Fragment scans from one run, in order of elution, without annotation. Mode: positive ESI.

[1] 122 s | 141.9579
over 30%: 79.0194, 95.0835, 107.0764, 124.0195

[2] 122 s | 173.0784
over 30%: 109.1102, 114.1147, 132.0101, 137.0620, 146.0328, 153.0498, 157.0873, 157.1197

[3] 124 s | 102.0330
over 30%: 88.0235, 91.0259, 97.0300

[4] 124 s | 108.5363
over 30%: 87.0058, 105.0169 | 10 to 30%: 98.9170, 105.1046

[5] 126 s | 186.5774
over 30%: 83.0890, 84.0887, 123.0185, 142.0167, 143.0586, 157.0050, 165.0466, 166.0592, 174.0480, 175.0073, 175.0681, 184.0703, 185.0164 | 10 to 30%: 90.9443, 145.0030, 158.0154, 163.0529, 176.0239, 184.0064

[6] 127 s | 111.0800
over 30%: 111.0800 | 10 to 30%: 83.0873, 98.5121, 105.0170

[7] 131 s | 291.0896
over 30%: 85.0393, 88.0538, 97.0640, 123.0407, 123.0583, 124.0450, 139.0391, 139.0568, 141.0448, 146.0487, 155.0806, 161.0386, 162.0278, 174.1013, 177.0568, 199.1061, 207.0665, 245.0865, 258.0787, 275.1085, 276.1316 | 10 to 30%: 129.0711, 136.0863, 145.0490, 147.0402, 172.0769, 176.0556, 176.9034, 184.2359, 197.1083, 210.0551, 273.1304, 276.0935 | up to 10%: 116.0169

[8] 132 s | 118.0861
over 30%: 118.0889 | 10 to 30%: 100.9460

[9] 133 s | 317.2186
over 30%: 317.2176 | 10 to 30%: 172.1044, 189.1371 | up to 10%: 84.0778, 126.1011, 126.1204, 149.0624, 150.0616, 152.1044, 157.0998, 173.1033, 181.0817, 189.1577, 189.2397, 191.0517, 198.0892, 199.1426, 215.1166, 216.1200, 219.0936, 230.0921, 231.1481, 232.1502, 236.1687, 240.1600, 255.1213, 256.0843, 257.1862, 270.9762, 282.1733, 283.1860, 299.2144, 299.2655, 300.2252, 300.7318, 315.0936

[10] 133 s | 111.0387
over 30%: 74.9710, 79.0176, 90.0008, 97.0320, 99.0120, 99.9379

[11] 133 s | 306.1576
over 30%: 195.0262, 306.1599 | 10 to 30%: 113.0554, 127.1092, 140.1514, 168.9774, 188.9281, 191.0709, 194.0585, 246.1770, 263.7568, 285.1229, 289.0031, 304.1925 | up to 10%: 198.1032

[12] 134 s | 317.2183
over 30%: 189.1296, 317.2177 | 10 to 30%: 84.0832, 127.1040, 128.1197, 137.0178, 140.9999, 149.0672, 160.9907, 172.1317, 182.0969, 198.0863, 199.1426, 213.1928, 231.1426, 235.0091, 237.1717, 251.0195, 263.1630, 299.2079, 315.1839 | up to 10%: 144.1187, 250.8967

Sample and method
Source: Homo sapiens
Instrument: maXis
Sample: treatment: personal products before study; material: skin swab, Armpit; method: C18 positive ESI, maXis Q-TOF; clinical group: healthy; time: week 0.5
Title: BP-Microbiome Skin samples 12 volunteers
